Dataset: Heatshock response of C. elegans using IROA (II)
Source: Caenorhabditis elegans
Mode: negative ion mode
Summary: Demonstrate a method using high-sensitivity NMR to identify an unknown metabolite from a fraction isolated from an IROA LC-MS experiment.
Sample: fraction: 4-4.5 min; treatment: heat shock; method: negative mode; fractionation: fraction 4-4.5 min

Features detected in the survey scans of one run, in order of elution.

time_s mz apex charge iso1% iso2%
642 112.9892 2.6e5 - - -
642 112.0064 2.2e5 - - -
642 147.9265 5.2e4 - - -
643 112.9817 1.3e5 - - -
643 311.2218 5.1e4 - - -
643 466.9319 4.2e4 - - -
643 201.0961 2.3e4 - - -
643 186.0846 2.2e4 - - -
646 90.9961 2.8e4 - - -
646 110.0247 2.7e4 - - -
647 275.1678 4.5e4 - - -
647 232.9308 3.1e4 - - -
647 443.9746 2.5e4 - - -
647 245.1022 2.5e4 - - -
647 435.2502 2.4e4 - - -
647 179.0556 2.4e4 - - -
647 299.2580 2.2e4 - - -
647 189.9309 2.2e4 - - -
648 497.3465 5.2e5 - - -
648 496.3433 4.6e5 - - -
648 498.3495 4.4e5 1 53 -
648 495.3400 3.2e5 - - -
648 494.3368 2.0e5 - - -
648 493.3336 1.1e5 - - -
648 291.1990 1.1e5 - - -
648 544.2638 8.9e4 - - -
648 566.3382 5.9e4 - - -
648 565.3341 5.8e4 - - -
648 492.3304 5.4e4 - - -
648 563.3277 4.2e4 - - -
648 493.3115 3.5e4 - - -
648 492.3082 3.2e4 - - -
648 485.3067 2.7e4 - - -
648 886.9786 2.6e4 - - -
648 781.6759 2.3e4 - - -
649 545.2672 9.2e4 1 50 -
649 229.1437 7.7e4 - - -
649 564.3312 7.4e4 - - -
649 171.9464 6.5e4 - - -
649 119.0361 4.8e4 - - -
649 483.2995 4.8e4 - - -
649 279.1627 3.7e4 - - -
649 273.1334 3.1e4 - - -
649 491.3264 2.8e4 - - -
649 237.1123 2.6e4 - - -
649 233.1022 2.5e4 - - -
649 108.0068 2.3e4 - - -
649 528.2582 2.3e4 - - -
649 755.5717 2.2e4 - - -
650 500.2770 1.4e5 - - -
650 523.3525 7.9e4 - - -
650 521.3465 6.2e4 - - -
650 106.0413 5.6e4 - - -
650 503.2863 3.7e4 - - -
650 83.0251 3.3e4 - - -
650 494.3150 2.3e4 - - -
650 163.0031 2.3e4 - - -
652 208.0972 6.6e5 1 11 -
652 315.2529 1.5e5 - - -
653 263.1279 5.6e5 1 17 -
655 239.0665 2.8e5 - - -
655 112.9728 1.2e5 - - -
655 104.9943 1.2e5 - - -
655 90.9950 5.0e4 - - -
655 111.0088 4.0e4 - - -
655 139.0034 2.6e4 - - -
655 109.0295 2.4e4 - - -
655 224.7894 2.3e4 - - -
655 777.6830 2.3e4 - - -
655 510.9578 2.1e4 - - -
655 200.0926 2.1e4 - - -
657 112.9819 1.2e5 - - -
657 119.0359 5.0e4 - - -
657 227.1645 3.0e4 - - -
657 207.9305 2.5e4 - - -
658 508.9259 6.0e5 1 12 31
658 229.1800 2.3e5 1 14 -
658 134.9871 6.9e4 - - -
658 368.9357 3.0e4 - - -
658 754.5655 2.5e4 - - -
658 209.0812 2.4e4 - - -
658 867.6690 2.4e4 - - -
658 172.0694 2.1e4 - - -
659 202.9511 2.8e5 - - -
659 576.9134 1.2e5 - - -
659 379.1548 5.4e4 - - -
659 225.1488 3.3e4 - - -
659 317.9501 2.4e4 - - -
660 279.1626 1.2e5 - - -
660 562.9549 5.8e4 - - -
660 285.2061 5.2e4 - - -
660 183.9913 5.1e4 - - -
660 313.1636 3.3e4 - - -
660 980.7984 2.4e4 - - -
661 112.9748 7.3e4 - - -
661 119.0361 5.0e4 - - -
661 90.9961 3.0e4 - - -
661 760.6605 2.8e4 - - -
661 122.0324 2.5e4 - - -
661 141.0301 2.3e4 - - -
661 156.0046 2.3e4 - - -
663 377.1603 2.2e5 - - -
663 393.2481 4.5e4 - - -
664 486.3501 1.4e5 - - -
664 482.3368 1.1e5 - - -
664 112.9918 6.3e4 - - -
664 481.3332 5.9e4 - - -
664 247.1330 5.7e4 - - -
664 381.1865 3.9e4 - - -
664 748.5655 2.3e4 - - -
665 465.2799 3.3e5 - - -
665 464.2765 3.2e5 - - -
665 485.3468 2.3e5 - - -
665 484.3434 2.1e5 - - -
665 466.2829 1.9e5 1 39 -
665 483.3402 1.6e5 - - -
665 533.2674 3.4e4 - - -
665 552.3310 2.9e4 - - -
665 300.2169 2.9e4 - - -
665 480.3296 2.9e4 - - -
665 532.2634 2.9e4 - - -
666 498.8974 1.8e5 - - -
666 112.9816 1.4e5 - - -
666 500.8944 1.0e5 - - -
666 524.8966 5.3e4 - - -
667 452.2765 1.0e5 - - -
667 315.2528 1.0e5 - - -
667 453.2799 9.9e4 1 46 -
667 313.2374 5.7e4 - - -
667 471.3405 4.0e4 - - -
667 470.3366 3.3e4 - - -
669 467.3302 2.3e4 - - -
671 353.3050 3.9e4 - - -
671 889.7926 3.3e4 - - -
671 438.2692 2.2e4 - - -
671 278.8067 2.1e4 - - -
672 309.2061 7.3e4 - - -
672 870.7598 3.1e4 - - -
672 955.6847 2.7e4 - - -
672 435.2507 2.6e4 - - -
672 299.2581 2.5e4 - - -
674 243.1228 3.1e4 - - -
674 755.5710 2.6e4 - - -
674 781.6745 2.6e4 - - -
675 111.0088 3.5e4 - - -
675 243.0866 2.1e4 - - -
676 503.2957 2.2e5 - - -
676 112.9817 1.4e5 - - -
676 524.3658 1.1e5 - - -
676 525.3690 1.0e5 - - -
676 523.3627 8.7e4 - - -
676 526.3721 7.5e4 - - -
676 522.3592 5.1e4 - - -
676 527.3757 4.9e4 - - -
676 521.3562 3.2e4 - - -
676 571.2828 3.0e4 - - -
676 506.3232 2.6e4 - - -
676 136.0147 2.5e4 - - -
677 502.2926 1.7e5 - - -
678 504.2985 1.3e5 1 39 -
678 570.2794 2.7e4 - - -
681 421.1865 1.4e5 - - -
681 305.2145 8.0e4 - - -
681 740.5573 2.3e4 - - -
682 241.1801 3.1e4 - - -
682 434.2381 3.1e4 - - -
682 411.3466 3.1e4 - - -
682 111.0312 2.6e4 - - -
682 114.9338 2.5e4 - - -
683 532.9452 9.7e4 - - -
683 162.9821 7.9e4 - - -
683 91.0011 6.6e4 - - -
683 433.2345 3.1e4 - - -
683 437.2664 2.8e4 - - -
683 209.0811 2.3e4 - - -
683 256.8581 2.3e4 - - -
683 213.1490 2.1e4 - - -
684 277.1435 3.8e5 1 17 -
684 440.2428 2.6e5 1 31 -
684 112.9740 9.3e4 - - -
684 202.9508 5.6e4 - - -
684 184.9836 4.6e4 - - -
684 91.0137 3.7e4 - - -
684 507.3267 3.6e4 - - -
684 490.2925 2.9e4 - - -
684 491.2962 2.8e4 - - -
684 217.1074 2.8e4 - - -
684 869.7568 2.5e4 - - -
684 759.6572 2.4e4 - - -
684 406.2699 2.2e4 - - -
684 866.6656 2.1e4 - - -
685 626.9103 6.2e5 1 12 32
685 200.9537 1.6e5 - - -
685 556.2536 1.1e5 1 28 -
685 514.9328 6.9e4 - - -
685 560.9383 5.3e4 - - -
685 694.8978 5.3e4 - - -
685 392.9382 4.3e4 - - -
685 576.9332 3.7e4 - - -
685 91.0151 3.4e4 - - -
685 886.9781 2.8e4 - - -
685 170.9436 2.6e4 - - -
685 794.6796 2.3e4 - - -
687 112.9727 8.6e4 - - -
687 104.9944 4.0e4 - - -
689 241.1437 3.5e4 - - -
689 874.7741 3.2e4 - - -
689 255.0865 2.2e4 - - -
690 112.9819 1.3e5 - - -
690 270.2065 6.6e4 - - -
690 190.0503 2.3e4 - - -
690 280.8063 2.1e4 - - -
692 135.9705 5.9e5 - - -
693 325.1832 4.9e5 1 16 6
693 612.9519 4.3e5 - - -
693 112.0064 2.9e5 - - -
693 872.7665 5.8e4 - - -
693 614.9516 4.7e4 - - -
693 981.8022 3.1e4 - - -
693 393.1704 2.8e4 - - -
693 708.9374 2.7e4 - - -
693 255.1593 2.6e4 - - -
693 923.6580 2.6e4 - - -
693 422.2382 2.4e4 - - -
694 546.2794 6.4e5 - - -
694 547.2827 5.5e5 - - -
694 484.3124 3.7e5 - - -
694 486.3192 3.7e5 - - -
694 567.3499 3.0e5 - - -
694 566.3466 2.5e5 - - -
694 493.3427 1.8e5 - - -
694 614.2668 1.1e5 - - -
694 564.3404 1.0e5 - - -
694 563.3370 6.0e4 - - -
694 636.3410 5.9e4 1 53 -
694 352.1347 5.7e4 - - -
694 635.3381 5.7e4 - - -
694 553.3031 4.3e4 - - -
694 283.2527 3.8e4 - - -
694 297.2995 3.2e4 - - -
694 200.0926 2.3e4 - - -
695 495.3494 5.6e5 - - -
695 485.3158 5.4e5 - - -
695 483.3091 4.7e5 - - -
695 487.3224 3.6e5 - - -
695 548.2861 3.6e5 1 40 16
695 395.2578 3.5e5 1 31 -
695 488.3258 2.9e5 - - -
695 494.3460 2.8e5 - - -
695 568.3532 2.8e5 - - -
695 489.3292 2.6e5 - - -
695 569.3563 2.1e5 - - -
695 490.3326 2.1e5 - - -
695 492.3391 1.9e5 - - -
695 491.3359 1.7e5 - - -
695 565.3433 1.5e5 - - -
695 361.1655 1.3e5 - - -
695 615.2705 1.1e5 - - -
695 281.2452 9.7e4 - - -
695 616.2740 7.6e4 - - -
695 282.2489 6.8e4 - - -
695 634.3339 4.8e4 - - -
695 551.2963 4.5e4 - - -
695 552.2995 4.2e4 - - -
695 298.3020 3.6e4 - - -
695 299.3060 3.1e4 - - -
695 100.9339 2.8e4 - - -
695 398.1402 2.4e4 - - -
696 112.9819 1.3e5 - - -
696 526.9365 9.5e4 - - -
696 162.9822 6.6e4 - - -
696 480.9317 6.1e4 - - -
696 337.1605 3.4e4 - - -
696 299.2218 2.8e4 - - -
696 556.3137 2.7e4 - - -
696 168.0296 2.3e4 - - -
696 795.6827 2.1e4 - - -
698 367.1901 2.1e5 - - -
698 243.1956 1.2e5 - - -
698 642.9459 1.2e5 - - -
698 516.9529 6.6e4 - - -
698 522.3092 6.5e4 - - -
698 112.9967 5.2e4 - - -
698 193.0862 2.3e4 - - -
699 507.2904 1.8e5 - - -
699 506.2869 1.3e5 - - -
699 508.2937 1.0e5 1 48 -
699 527.3573 9.7e4 - - -
699 526.3539 7.7e4 - - -
699 528.3607 7.3e4 - - -
699 521.3057 5.0e4 - - -
699 520.3025 4.7e4 - - -
699 529.3640 4.5e4 - - -
699 523.3122 4.3e4 - - -
699 543.3800 3.0e4 - - -
699 541.3730 3.0e4 - - -
699 869.7568 2.3e4 - - -
700 441.2511 5.1e5 1 22 -
700 239.0665 4.5e5 - - -
700 493.3118 5.7e4 - - -
700 492.3088 5.4e4 - - -
700 477.0316 5.0e4 - - -
700 514.3815 4.4e4 - - -
700 542.3762 4.0e4 - - -
700 513.3782 3.2e4 - - -
700 494.3150 3.2e4 - - -
700 515.3849 3.2e4 - - -
701 421.2246 1.0e5 - - -
702 112.0064 2.9e5 - - -
702 190.9480 5.5e4 - - -
702 438.2693 2.2e4 - - -
704 119.0361 5.6e4 - - -
704 133.0598 2.4e4 - - -
704 174.0014 2.3e4 - - -
704 443.9743 2.3e4 - - -
704 339.2529 2.2e4 - - -
705 321.2188 5.6e5 1 17 -
705 485.2773 2.5e5 1 25 -
705 295.2268 1.9e5 - - -
705 314.2326 8.5e4 - - -
705 794.6804 2.1e4 - - -
706 467.2957 2.2e5 - - -
706 468.2990 1.2e5 1 30 -
706 486.3596 8.8e4 - - -
706 485.3563 7.8e4 - - -
706 484.3529 6.2e4 - - -
706 487.3626 6.0e4 - - -
706 171.1385 4.0e4 - - -
706 255.1957 3.0e4 - - -
706 534.2792 2.9e4 - - -
707 466.2924 2.2e5 - - -
707 483.3496 5.0e4 - - -
707 162.9820 4.6e4 - - -
709 529.3029 9.8e4 - - -
710 447.1347 6.9e4 - - -
710 119.0360 4.9e4 - - -
710 262.1438 2.7e4 - - -
710 416.9600 2.6e4 - - -
711 582.9447 2.1e5 - - -
711 221.1538 2.0e5 1 13 -
711 608.9439 6.3e4 - - -
711 573.3296 4.3e4 - - -
713 337.1603 2.9e4 - - -
716 233.1538 4.5e5 1 17 -
716 286.9428 1.1e5 - - -
716 288.9400 9.9e4 - - -
716 87.6656 4.9e4 - - -
716 104.9944 3.5e4 - - -
716 111.0088 3.3e4 - - -
716 866.6653 2.4e4 - - -
716 317.9500 2.4e4 - - -
717 87.6670 1.5e5 - - -
717 856.9592 4.1e4 - - -
717 319.2301 3.0e4 - - -
718 505.3112 2.1e5 - - -
718 504.3081 2.1e5 - - -
718 527.3847 1.3e5 - - -
718 506.3141 1.3e5 1 38 -
718 526.3815 1.3e5 - - -
718 528.3880 1.1e5 1 54 -
718 525.3783 1.0e5 - - -
718 524.3751 8.2e4 - - -
718 599.3183 4.0e4 - - -
718 523.3725 3.9e4 - - -
718 106.0413 3.3e4 - - -
718 327.2530 2.4e4 - - -
719 600.3217 4.7e4 1 55 -
719 622.3963 2.4e4 - - -
719 621.3938 2.2e4 - - -
721 200.9540 9.5e4 - - -
721 202.9511 3.7e4 - - -
721 451.3042 3.0e4 - - -
721 626.9105 2.8e4 - - -
721 90.9338 2.2e4 - - -
722 435.2502 2.7e5 - - -
722 436.2535 2.1e5 - - -
722 598.9154 1.2e5 1 14 44
722 456.3200 8.8e4 - - -
722 453.3104 7.7e4 - - -
722 438.2588 5.3e4 1 39 -
722 624.9146 5.1e4 - - -
722 452.3074 4.9e4 - - -
722 440.2665 2.5e4 - - -
723 455.3169 1.1e5 - - -
723 437.2559 1.0e5 - - -
723 454.3137 9.7e4 - - -
723 503.2376 3.1e4 - - -
724 291.1594 5.3e4 - - -
724 162.9822 4.4e4 - - -
724 299.2217 2.5e4 - - -
726 530.9278 3.3e5 - - -
726 297.2424 2.3e5 - - -
726 112.9816 1.4e5 - - -
726 112.9734 1.0e5 - - -
726 132.9913 7.8e4 - - -
727 576.9333 4.7e5 1 13 35
727 339.1988 1.1e5 1 23 -
727 100.9339 3.7e4 - - -
727 255.0865 2.7e4 - - -
727 225.0760 2.5e4 - - -
